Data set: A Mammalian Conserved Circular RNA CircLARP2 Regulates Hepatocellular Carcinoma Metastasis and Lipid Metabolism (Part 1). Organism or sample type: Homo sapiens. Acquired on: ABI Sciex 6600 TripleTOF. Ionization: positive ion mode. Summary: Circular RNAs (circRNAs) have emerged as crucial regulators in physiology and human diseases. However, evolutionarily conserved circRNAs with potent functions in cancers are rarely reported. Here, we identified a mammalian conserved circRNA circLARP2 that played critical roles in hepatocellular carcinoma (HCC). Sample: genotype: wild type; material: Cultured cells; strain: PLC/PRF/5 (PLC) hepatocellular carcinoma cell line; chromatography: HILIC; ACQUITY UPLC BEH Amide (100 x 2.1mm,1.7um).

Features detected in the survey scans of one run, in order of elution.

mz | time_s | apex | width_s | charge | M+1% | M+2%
212.008 | 255 | 5.0e3 | 8 | - | - | -
365.975 | 255 | 4.0e3 | 6 | - | - | -
1035.992 | 255 | 3.7e3 | 4 | - | - | -
577.007 | 255 | 3.0e3 | 5 | - | - | -
583.945 | 255 | 3.0e3 | 8 | - | - | -
541.873 | 255 | 2.8e3 | 6 | - | - | -
443.897 | 255 | 2.7e3 | 8 | - | - | -
1037.993 | 255 | 2.6e3 | 4 | - | - | -
176.873 | 256 | 1.7e4 | 8 | - | - | -
309.987 | 256 | 5.7e3 | 6 | - | - | -
673.851 | 256 | 5.5e3 | 7 | 1 | 26 | 105
308.990 | 256 | 5.2e3 | 6 | - | - | -
681.917 | 256 | 5.1e3 | 4 | - | - | -
196.071 | 256 | 4.5e3 | 5 | - | - | -
207.372 | 256 | 3.6e3 | 6 | - | - | -
575.872 | 256 | 3.2e3 | 8 | - | - | -
639.852 | 256 | 2.9e3 | 5 | - | - | -
577.870 | 256 | 2.5e3 | 8 | - | - | -
1162.870 | 256 | 2.4e3 | 3 | - | - | -
683.879 | 256 | 2.3e3 | 4 | - | - | -
603.915 | 256 | 1.6e4 | 7 | 1 | 19 | 15
633.901 | 256 | 1.2e4 | 13 | 1 | 25 | 55
1062.895 | 256 | 4.4e3 | 5 | 1 | 33 | 69
737.829 | 256 | 4.1e3 | 9 | - | - | -
362.902 | 256 | 4.1e3 | 11 | - | - | -
835.806 | 256 | 3.4e3 | 9 | - | - | -
1160.872 | 256 | 3.0e3 | 4 | - | - | -
739.830 | 256 | 2.5e3 | 5 | - | - | -
557.906 | 256 | 2.3e3 | 5 | - | - | -
677.849 | 256 | 2.3e3 | 6 | - | - | -
893.851 | 257 | 1.8e4 | 5 | 1 | 32 | 72
991.823 | 257 | 1.2e4 | 5 | 1 | 28 | 68
1091.796 | 257 | 7.9e3 | 4 | 1 | 23 | 24
310.846 | 257 | 5.4e3 | 3 | - | - | -
505.939 | 257 | 5.2e3 | 5 | - | - | -
799.868 | 257 | 5.1e3 | 5 | 1 | 26 | 21
506.797 | 257 | 4.8e3 | 5 | - | - | -
897.842 | 257 | 3.9e3 | 5 | 1 | 31 | -
1187.772 | 257 | 3.5e3 | 5 | 1 | 61 | -
264.926 | 257 | 3.3e3 | 10 | - | - | -
735.877 | 257 | 3.0e3 | 8 | - | - | -
1033.752 | 257 | 2.3e3 | 4 | - | - | -
574.934 | 257 | 2.3e3 | 10 | - | - | -
1154.236 | 257 | 2.3e3 | 2 | - | - | -
731.877 | 258 | 1.7e4 | 9 | 1 | 22 | 50
512.870 | 258 | 6.6e3 | 4 | - | - | -
1089.801 | 258 | 6.2e3 | 7 | 1 | 37 | -
535.924 | 258 | 6.0e3 | 13 | - | - | -
1187.783 | 258 | 4.0e3 | 5 | 1 | 53 | 108
210.872 | 258 | 3.3e3 | 12 | - | - | -
700.752 | 258 | 2.9e3 | 5 | - | - | -
631.819 | 258 | 1.2e4 | 5 | - | - | -
290.884 | 258 | 5.4e3 | 9 | - | - | -
828.775 | 258 | 3.3e3 | 5 | - | - | -
318.879 | 258 | 3.0e3 | 5 | - | - | -
527.200 | 258 | 3.0e3 | 3 | - | - | -
896.705 | 258 | 2.6e3 | 5 | - | - | -
338.887 | 258 | 2.6e3 | 7 | - | - | -
614.802 | 258 | 2.3e3 | 7 | - | - | -
1018.728 | 259 | 1.8e4 | 5 | 1 | 28 | 100
234.191 | 259 | 8.5e3 | 7 | - | - | -
434.867 | 260 | 1.1e4 | 3 | - | - | -
826.769 | 260 | 1.0e4 | 5 | - | - | -
1116.700 | 260 | 9.3e3 | 5 | 1 | 47 | 105
924.751 | 260 | 9.1e3 | 6 | 1 | 21 | -
1022.719 | 260 | 7.5e3 | 5 | 1 | 28 | 24
862.710 | 260 | 6.4e3 | 6 | 1 | 20 | 81
310.843 | 260 | 4.7e3 | 3 | - | - | -
136.521 | 260 | 4.6e3 | 7 | - | - | -
1120.696 | 260 | 4.3e3 | 4 | - | - | -
570.782 | 260 | 4.0e3 | 4 | - | - | -
624.875 | 260 | 3.5e3 | 6 | - | - | -
337.888 | 260 | 2.8e3 | 4 | - | - | -
798.725 | 260 | 2.7e3 | 5 | - | - | -
514.829 | 260 | 2.3e3 | 6 | - | - | -
602.777 | 260 | 1.2e4 | 7 | - | - | -
728.793 | 260 | 1.1e4 | 6 | 1 | 19 | 17
764.731 | 260 | 9.9e3 | 6 | 1 | 15 | 84
568.777 | 260 | 7.1e3 | 7 | - | - | -
504.798 | 260 | 6.7e3 | 6 | - | - | -
512.874 | 260 | 6.6e3 | 4 | 1 | 18 | 48
331.862 | 260 | 6.4e3 | 6 | - | - | -
960.684 | 260 | 5.6e3 | 6 | 1 | 31 | 90
486.836 | 260 | 4.5e3 | 5 | - | - | -
656.830 | 260 | 4.4e3 | 8 | - | - | -
472.800 | 260 | 3.9e3 | 7 | - | - | -
392.902 | 260 | 3.9e3 | 9 | - | - | -
606.775 | 260 | 3.8e3 | 6 | - | - | -
1058.664 | 260 | 3.8e3 | 6 | - | - | -
1060.655 | 260 | 3.6e3 | 7 | - | - | -
584.810 | 260 | 3.1e3 | 7 | - | - | -
374.824 | 260 | 3.0e3 | 7 | - | - | -
866.704 | 260 | 3.0e3 | 5 | - | - | -
633.822 | 260 | 2.9e3 | 5 | - | - | -
558.858 | 260 | 2.7e3 | 8 | - | - | -
436.865 | 260 | 2.4e3 | 5 | - | - | -
670.749 | 260 | 2.3e3 | 6 | - | - | -
702.748 | 260 | 2.3e3 | 6 | - | - | -
1122.702 | 260 | 2.3e3 | 3 | - | - | -
666.755 | 261 | 9.0e3 | 6 | 1 | 18 | 74
